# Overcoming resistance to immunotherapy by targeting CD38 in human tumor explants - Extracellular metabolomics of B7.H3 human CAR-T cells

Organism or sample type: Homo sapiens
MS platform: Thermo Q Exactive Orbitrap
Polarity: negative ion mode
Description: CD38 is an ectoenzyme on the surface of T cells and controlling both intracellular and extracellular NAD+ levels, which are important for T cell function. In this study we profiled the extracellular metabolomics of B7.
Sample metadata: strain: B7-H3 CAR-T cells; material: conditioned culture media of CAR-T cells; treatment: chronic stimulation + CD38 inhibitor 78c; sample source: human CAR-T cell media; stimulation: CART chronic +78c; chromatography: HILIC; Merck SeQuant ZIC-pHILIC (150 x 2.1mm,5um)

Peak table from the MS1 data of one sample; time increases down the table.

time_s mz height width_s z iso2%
675 378.036 4.6e5 18 - -
676 228.996 1.4e6 23 - -
676 221.030 3.5e5 37 - -
676 123.902 3.5e5 52 - -
676 135.038 3.4e5 16 - -
677 351.037 2.5e6 18 - -
677 289.115 1.1e6 9 1 -
677 458.999 3.3e5 16 - -
677 363.087 3.0e5 28 - -
677 377.053 2.8e5 14 - -
678 220.976 4.9e5 12 - -
678 176.020 3.5e5 10 - -
678 135.071 3.3e5 22 - -
678 334.041 2.8e5 10 - -
678 117.036 2.8e5 10 - -
680 346.947 6.5e5 27 - -
680 313.020 4.1e5 10 - -
680 392.028 3.8e5 9 - -
680 273.025 3.7e5 14 - -
681 338.073 9.7e5 16 - -
681 178.051 9.6e5 13 - -
681 425.038 9.0e5 7 - -
681 201.135 9.0e5 15 - -
681 390.954 7.6e5 25 - -
681 231.109 6.4e5 12 - -
681 136.040 3.9e5 38 - -
681 183.030 3.1e5 25 - -
681 348.955 2.8e5 30 - -
682 156.030 1.4e6 20 - -
682 108.045 5.2e5 101 - -
682 309.992 5.0e5 28 - -
682 363.038 3.9e5 20 - -
682 321.046 3.5e5 24 - -
683 388.965 1.2e6 23 - -
684 310.988 2.0e6 28 - -
684 239.003 1.1e6 34 - -
684 96.977 7.1e5 79 - -
684 247.045 3.8e5 13 - -
684 335.073 3.3e5 12 - -
685 467.045 3.5e5 12 - -
687 267.035 2.9e5 12 - -
688 428.084 2.4e6 12 1 10
688 131.035 1.3e6 68 - -
688 238.007 3.0e5 31 - -
688 179.020 2.8e5 14 - -
689 184.985 2.1e6 14 - -
689 293.051 4.8e5 23 - -
689 432.091 3.6e5 12 - -
689 387.969 3.4e5 17 - -
689 417.060 3.1e5 8 - -
690 201.051 1.2e6 10 1 -
691 143.035 1.8e6 33 - -
691 335.043 1.5e6 14 1 -
691 118.998 7.7e5 5 - -
691 213.004 6.0e5 15 - -
691 334.046 3.7e5 12 - -
692 260.041 2.9e6 12 1 -
692 204.999 8.4e5 15 - -
692 341.072 7.1e5 12 1 -
692 275.088 6.0e5 10 - -
692 263.041 3.0e5 19 - -
694 368.059 2.2e6 12 1 11
694 316.981 4.2e5 23 - -
694 665.216 3.0e5 20 1 -
695 455.085 1.6e6 12 1 -
695 275.040 6.1e5 20 - -
695 216.051 3.3e5 17 - -
695 379.050 3.2e5 12 - -
696 219.562 2.9e6 13 2 -
696 245.030 1.0e6 22 - -
696 257.030 8.3e5 12 1 -
696 454.089 4.0e5 12 - -
697 365.081 8.9e5 12 1 -
697 235.046 7.2e5 22 - -
697 335.006 6.4e5 9 - -
697 289.067 3.8e5 11 - -
698 302.147 1.2e6 11 1 -
698 300.949 8.8e5 11 1 -
698 178.982 8.7e5 11 - -
698 222.972 4.9e5 11 - -
698 246.991 3.0e5 16 - -
699 201.004 2.6e6 11 1 -
699 129.019 1.9e6 21 - -
699 242.030 3.6e5 13 - -
699 451.073 3.0e5 15 - -
701 149.009 2.6e6 9 1 -
701 201.040 3.3e5 18 - -
702 139.040 9.2e5 9 - -
703 263.052 7.0e5 12 - -
703 219.062 5.0e5 11 - -
703 246.025 3.0e5 12 - -
705 146.046 1.4e6 9 1 -
705 154.947 8.6e5 39 - -
705 231.941 6.5e5 13 - -
705 265.056 4.8e5 11 - -
705 258.921 4.3e5 36 - -
705 190.035 3.6e5 9 - -
706 172.958 2.7e6 40 - -
706 208.934 1.7e6 19 - -
706 232.924 7.3e5 27 - -
706 210.931 7.1e5 19 - -
706 286.912 4.9e5 14 - -
706 317.063 2.9e5 11 - -
708 362.084 2.4e6 16 1 3
708 233.030 4.6e5 16 - -
709 173.957 2.9e5 44 - -
710 187.025 5.2e5 17 - -
710 305.051 3.5e5 36 - -
711 390.981 1.4e6 11 1 5
711 312.007 1.2e6 11 - -
711 389.985 3.8e5 11 - -
712 88.988 2.6e6 4 - -
712 166.975 1.2e6 9 - -
712 236.023 3.3e5 9 - -
712 244.952 2.9e5 9 - -
714 293.175 2.3e6 343 - -
715 204.015 2.9e5 13 - -
716 262.953 5.9e5 8 - -
716 89.991 5.8e5 4 - -
716 340.930 3.9e5 7 1 -
717 125.024 1.2e6 31 - -
717 305.062 1.2e6 11 1 -
717 80.965 2.9e5 132 - -
718 366.927 1.6e6 13 1 9
718 617.154 1.4e6 12 1 12
718 219.062 5.0e5 12 - -
719 128.968 1.4e6 6 1 16
719 263.052 7.5e5 12 1 -
719 186.965 6.1e5 11 - -
719 308.072 5.0e5 12 2 -
719 365.930 4.0e5 13 - -
721 200.965 2.1e6 9 1 -
721 290.947 1.9e6 8 1 9
721 312.942 4.8e5 8 - -
721 211.971 4.6e5 12 - -
721 200.953 4.4e5 7 1 17
721 228.921 3.6e5 11 - -
721 402.925 3.3e5 7 - -
722 287.953 2.9e6 13 - -
722 209.976 2.4e6 11 - -
722 148.955 1.7e6 7 - -
722 110.970 1.5e6 9 - -
722 289.949 1.2e6 13 1 13
722 132.995 1.1e6 9 - -
722 298.917 9.6e5 8 - -
722 202.941 4.1e5 8 - -
722 314.946 3.7e5 11 1 -
722 192.961 3.6e5 11 - -
722 204.979 3.4e5 7 - -
723 138.987 5.7e5 12 - -
723 402.995 3.6e5 13 - -
724 88.991 6.6e5 7 - -
724 348.916 6.1e5 14 - -
725 269.942 8.5e5 14 - -
725 98.955 7.5e5 7 - -
725 208.937 5.3e5 6 - -
725 271.938 4.1e5 15 - -
725 247.057 2.9e5 8 - -
727 217.035 4.8e5 17 - -
727 194.940 4.5e5 7 - -
728 129.019 1.5e6 13 - -
728 143.035 1.2e6 28 - -
728 75.009 5.4e5 122 - -
728 272.918 4.6e5 5 - -
728 456.808 4.4e5 17 - -
728 304.982 4.0e5 11 - -
728 117.036 3.0e5 26 - -
729 111.008 2.8e6 4 - -
729 336.858 1.3e6 17 - -
729 130.087 1.3e6 18 - -
729 293.051 5.2e5 15 - -
730 252.914 1.6e6 11 - -
730 176.917 1.2e6 11 - -
730 236.883 5.8e5 11 - -
730 254.894 4.3e5 12 - -
730 204.999 4.1e5 8 - -
730 134.916 3.9e5 17 - -
730 391.019 3.6e5 9 - -
731 195.926 1.1e6 11 - -
731 268.997 1.0e6 9 - -
731 97.959 1.0e6 11 - -
731 218.905 9.4e5 12 - -
731 236.105 2.9e5 243 - -
732 138.970 1.4e6 11 - -
732 232.883 8.6e5 13 - -
732 314.876 6.8e5 12 - -
732 292.894 6.5e5 11 - -
732 362.041 3.1e5 12 - -
734 314.864 1.7e6 12 1 24
734 96.957 8.4e5 12 - -
734 310.956 6.0e5 11 1 25
734 194.936 5.5e5 11 - -
734 408.924 3.9e5 11 - -
735 288.987 1.8e6 12 1 -
735 363.037 1.3e6 13 1 -
735 136.940 5.7e5 13 1 -
735 217.016 5.6e5 13 - -
735 216.897 3.4e5 11 - -
736 85.029 2.0e6 5 1 -
736 434.813 5.5e5 14 - -
